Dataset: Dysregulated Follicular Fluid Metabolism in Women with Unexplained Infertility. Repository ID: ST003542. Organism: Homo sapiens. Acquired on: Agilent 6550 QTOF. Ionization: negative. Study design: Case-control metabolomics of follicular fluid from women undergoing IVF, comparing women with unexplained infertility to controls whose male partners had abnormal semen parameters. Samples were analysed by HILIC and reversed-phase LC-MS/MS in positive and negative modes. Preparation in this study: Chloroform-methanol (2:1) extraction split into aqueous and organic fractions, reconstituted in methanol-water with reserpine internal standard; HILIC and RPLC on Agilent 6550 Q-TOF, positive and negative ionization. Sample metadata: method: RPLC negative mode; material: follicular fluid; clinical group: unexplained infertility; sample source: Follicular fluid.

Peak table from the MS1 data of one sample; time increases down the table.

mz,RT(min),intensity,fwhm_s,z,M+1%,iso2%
222.9937,16.72,6.2e3,228,-,-,-
591.0024,16.72,6.1e3,253,-,-,-
693.0063,16.72,6.1e3,253,-,-,-
627.0050,16.72,6.1e3,262,-,-,-
747.0081,16.72,6.1e3,194,-,-,-
659.0058,16.72,6.1e3,262,-,-,-
607.0017,16.72,6.1e3,257,-,-,-
765.0101,16.72,6.1e3,234,-,-,-
661.0050,16.72,6.0e3,262,-,-,-
538.9991,16.72,6.0e3,257,-,-,-
635.0018,16.72,6.0e3,126,-,-,-
729.0080,16.72,6.0e3,234,-,-,-
783.0092,16.72,6.0e3,161,-,-,-
741.0090,16.72,6.0e3,253,-,-,-
639.0035,16.72,5.9e3,287,-,-,-
212.9941,16.72,5.9e3,192,-,-,-
705.0065,16.72,5.9e3,245,-,-,-
815.0091,16.72,5.9e3,18,-,-,-
797.0111,16.72,5.9e3,245,-,-,-
769.0086,16.72,5.9e3,249,-,-,-
202.9906,16.72,5.9e3,246,-,-,-
775.0099,16.72,5.9e3,245,-,-,-
703.0077,16.72,5.8e3,263,-,-,-
739.0073,16.72,5.8e3,253,-,-,-
673.0051,16.72,5.8e3,253,-,-,-
593.0029,16.72,5.7e3,262,-,-,-
787.0097,16.72,5.7e3,225,-,-,-
749.0088,16.72,5.7e3,204,-,-,-
737.0068,16.72,5.7e3,238,-,-,-
699.0059,16.72,5.7e3,257,-,-,-
745.0082,16.72,5.7e3,249,-,-,-
657.0043,16.72,5.7e3,257,-,-,-
641.0038,16.72,5.7e3,266,-,-,-
653.0043,16.72,5.7e3,266,-,-,-
559.0010,16.72,5.7e3,256,-,-,-
691.0071,16.72,5.7e3,253,-,-,-
689.0070,16.72,5.6e3,266,-,-,-
198.9913,16.72,5.6e3,169,-,-,-
725.0081,16.72,5.6e3,268,-,-,-
755.0088,16.72,5.5e3,257,-,-,-
743.0090,16.72,5.5e3,253,-,-,-
759.0105,16.72,5.5e3,249,-,-,-
721.0079,16.72,5.5e3,259,-,-,-
713.0064,16.72,5.5e3,259,-,-,-
833.0109,16.72,5.5e3,190,-,-,-
731.0067,16.72,5.5e3,257,-,-,-
763.0095,16.72,5.5e3,253,-,-,-
821.0127,16.72,5.5e3,253,-,-,-
667.0058,16.72,5.5e3,262,-,-,-
771.0099,16.72,5.5e3,258,-,-,-
288.9942,16.72,5.4e3,178,-,-,-
767.0096,16.72,5.4e3,253,-,-,-
843.0121,16.72,5.4e3,174,-,-,-
190.9906,16.72,5.4e3,228,-,-,-
793.0103,16.72,5.4e3,253,-,-,-
795.0104,16.72,5.4e3,249,-,-,-
779.0102,16.72,5.4e3,253,-,-,-
158.9843,16.72,5.4e3,36,-,-,-
761.0090,16.72,5.4e3,253,-,-,-
685.0066,16.72,5.3e3,253,-,-,-
671.0056,16.72,5.3e3,268,-,-,-
802.5502,16.79,3.8e4,274,1,43,-
180.9857,16.79,3.2e4,21,-,-,-
130.9893,16.79,2.1e4,21,-,-,-
218.9847,16.79,2.1e4,21,-,-,-
268.9847,16.79,1.6e4,30,-,-,-
300.9889,16.79,1.3e4,26,-,-,-
276.9883,16.79,1.2e4,26,-,-,-
244.9816,16.79,1.2e4,30,-,-,-
250.9917,16.79,1.2e4,21,-,-,-
168.9872,16.79,1.0e4,21,-,-,-
367.1525,16.79,9.7e3,21,-,-,-
827.5529,16.79,9.6e3,274,-,-,-
200.9939,16.79,9.5e3,26,-,-,-
194.9854,16.79,9.0e3,26,-,-,-
146.9843,16.79,8.4e3,26,-,-,-
854.5767,16.79,8.3e3,41,1,55,-
174.9518,16.79,7.6e3,48,-,-,-
850.5515,16.79,7.2e3,276,-,-,-
496.9994,16.79,6.5e3,262,-,-,-
256.9893,16.79,6.0e3,72,-,-,-
208.9986,16.79,5.7e3,261,-,-,-
110.9726,16.79,5.5e3,11,-,-,-
197.8043,16.85,5.6e5,328,-,-,-
116.9255,16.85,1.3e5,24,-,-,-
153.8653,16.85,1.3e5,16,-,-,-
155.8622,16.85,7.6e4,16,-,-,-
134.8913,16.85,6.9e4,20,-,-,-
115.9178,16.85,6.1e4,20,-,-,-
737.5270,16.85,3.0e4,65,1,37,33
172.8388,16.85,2.9e4,25,-,-,-
174.8357,16.85,2.9e4,25,-,-,-
136.8883,16.85,2.3e4,20,-,-,-
747.5561,16.85,1.7e4,25,1,40,-
154.8655,16.85,1.4e4,16,-,-,-
157.8594,16.85,1.3e4,20,-,-,-
160.9320,16.85,1.1e4,16,-,-,-
176.8327,16.85,9.8e3,25,-,-,-
135.8916,16.85,8.9e3,12,-,-,-
196.8071,16.85,8.8e3,162,-,-,-
156.8621,16.85,7.6e3,12,-,-,-
114.9311,16.85,7.3e3,16,-,-,-
687.5353,16.85,5.6e3,65,-,-,-
195.8073,16.91,4.8e5,321,-,-,-
199.8010,16.91,2.7e5,109,-,-,-
558.3240,16.91,9.6e4,24,1,26,30
568.3545,16.91,6.3e4,20,1,27,6
508.3340,16.91,5.3e4,20,1,24,5
201.7977,16.91,5.1e4,109,-,-,-
193.8112,16.91,2.4e4,323,-,-,-
117.9251,16.91,1.3e4,24,-,-,-
592.2932,16.91,1.0e4,24,1,27,-
198.8040,16.91,9.8e3,141,-,-,-
143.9292,16.91,5.6e3,12,-,-,-
530.2961,16.98,3.6e5,20,1,23,30
480.3037,16.98,2.7e5,20,1,23,3
540.3244,16.98,2.6e5,20,1,23,5
556.3062,16.98,6.9e4,20,1,27,-
554.2950,16.98,6.6e4,23,1,29,-
564.3233,16.98,4.9e4,20,1,28,-
504.3025,16.98,4.9e4,20,1,23,-
185.8711,16.98,4.4e4,29,-,-,-
566.3384,16.98,4.0e4,20,1,26,-
506.3179,16.98,3.5e4,20,1,24,-
221.8465,16.98,3.0e4,32,1,25,92
187.8681,16.98,2.6e4,32,-,-,-
229.8775,16.98,2.4e4,28,-,-,-
578.2942,16.98,2.3e4,20,1,31,-
588.3225,16.98,1.7e4,20,1,33,-
580.3025,16.98,1.5e4,20,1,32,-
231.8744,16.98,1.5e4,28,-,-,-
528.2981,16.98,1.5e4,23,1,30,-
588.2537,16.98,1.4e4,23,1,25,54
184.8743,16.98,1.2e4,33,-,-,-
228.8808,16.98,1.2e4,28,-,-,-
612.2529,16.98,1.1e4,20,1,33,38
590.3374,16.98,9.4e3,20,1,30,30
255.2281,16.98,9.2e3,27,-,-,-
225.8415,16.98,8.7e3,30,-,-,-
230.8781,16.98,7.6e3,29,-,-,-
598.2815,16.98,7.1e3,16,1,23,36
141.8648,16.98,6.6e3,57,-,-,-
602.2935,16.98,6.5e3,20,-,-,-
616.2826,16.98,5.8e3,20,-,-,-
582.3127,16.98,5.5e3,16,-,-,-
220.8504,17.06,8.6e3,41,-,-,-
186.8712,17.06,6.9e3,43,-,-,-
177.8406,17.06,6.2e3,52,-,-,-
207.8320,17.06,5.9e3,41,-,-,-
205.8349,17.06,5.8e3,73,-,-,-
179.8377,17.06,5.6e3,50,-,-,-
152.9747,17.44,6.3e3,27,-,-,-
180.9694,17.44,5.8e3,29,-,-,-
170.9410,17.44,5.3e3,32,-,-,-
142.9459,17.48,6.4e3,29,-,-,-
156.9515,17.56,9.7e3,44,1,6,26
174.9177,17.58,6.8e3,38,-,-,-
184.9462,17.58,6.7e3,38,1,11,-
220.9223,17.65,5.8e3,37,-,-,-
